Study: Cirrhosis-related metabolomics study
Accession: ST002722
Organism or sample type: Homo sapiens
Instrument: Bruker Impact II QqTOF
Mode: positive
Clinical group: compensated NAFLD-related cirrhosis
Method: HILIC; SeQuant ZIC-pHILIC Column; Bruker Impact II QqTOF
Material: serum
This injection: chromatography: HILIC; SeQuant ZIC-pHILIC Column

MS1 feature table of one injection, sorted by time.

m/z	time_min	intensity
310.129	10.96	1.4e3
302.120	10.96	7.9e2
141.039	10.98	1.1e3
278.123	10.98	6.5e2
201.061	10.98	1.1e3
274.089	10.98	6.9e2
161.029	10.98	6.0e2
119.019	10.98	5.5e2
203.075	11.00	7.6e2
81.031	11.00	4.5e2
428.278	11.02	5.0e2
159.050	11.04	1.3e3
344.134	11.04	1.2e3
161.065	11.04	6.8e2
124.087	11.04	1.3e3
175.027	11.04	1.1e3
282.117	11.04	1.0e3
168.076	11.04	5.3e2
143.019	11.04	4.4e2
367.149	11.06	7.3e2
262.038	11.10	1.0e3
158.997	11.10	8.4e2
177.007	11.10	6.7e2
116.986	11.13	6.8e2
944.357	11.16	5.3e2
98.975	11.17	2.3e3
200.023	11.17	3.8e2
217.037	11.17	8.1e2
472.684	11.20	8.2e2
264.108	11.20	4.8e2
133.062	11.20	3.4e2
276.150	11.20	7.7e2
176.104	11.20	5.1e2
201.096	11.22	5.9e2
143.055	11.22	6.6e2
212.095	11.22	5.6e2
473.184	11.22	4.7e2
287.146	11.25	5.9e2
158.996	11.26	8.0e2
157.017	11.27	1.8e3
168.075	11.27	6.0e2
344.133	11.32	9.5e2
393.238	11.32	4.2e2
220.081	11.35	1.0e3
248.087	11.37	6.6e2
212.096	11.42	5.8e2
428.278	11.42	4.4e2
177.007	11.49	5.8e2
277.102	11.51	9.2e2
393.239	11.58	4.3e2
268.103	11.59	6.2e2
309.131	11.59	5.4e2
200.040	11.61	5.4e2
204.122	11.62	6.0e2
228.195	11.67	5.3e2
304.161	11.68	1.8e3
393.240	11.68	4.5e2
276.155	11.69	1.2e3
282.118	11.70	4.0e2
203.052	11.75	6.8e2
175.028	11.80	7.0e2
102.055	11.86	5.1e2
203.075	11.87	5.2e2
119.089	11.92	6.7e2
86.096	11.92	4.6e2
212.095	11.94	5.4e2
243.027	12.02	7.5e2
315.152	12.02	4.6e2
125.071	12.03	6.6e2
212.094	12.05	4.7e2
102.055	12.05	4.1e2
263.013	12.08	1.0e3
311.201	12.08	6.1e2
158.997	12.09	5.3e2
141.039	12.09	5.1e2
81.031	12.09	4.2e2
102.128	12.13	3.9e2
311.147	12.14	1.3e3
86.096	12.15	9.5e2
158.081	12.15	5.0e2
203.076	12.18	4.6e2
311.145	12.24	1.2e3
411.251	12.26	4.6e2
119.089	12.28	6.5e2
111.075	12.28	6.2e2
102.127	12.33	5.9e2
272.017	12.33	5.2e2
158.997	12.33	4.7e2
86.096	12.33	7.4e2
179.061	12.33	4.5e2
315.233	12.36	5.4e2
141.039	12.41	6.3e2
129.066	12.41	6.1e2
333.127	12.42	9.1e2
130.108	12.42	4.9e2
158.081	12.47	5.3e2
102.128	12.49	6.3e2
428.279	12.49	4.8e2
200.040	12.56	1.2e3
83.021	12.56	1.1e3
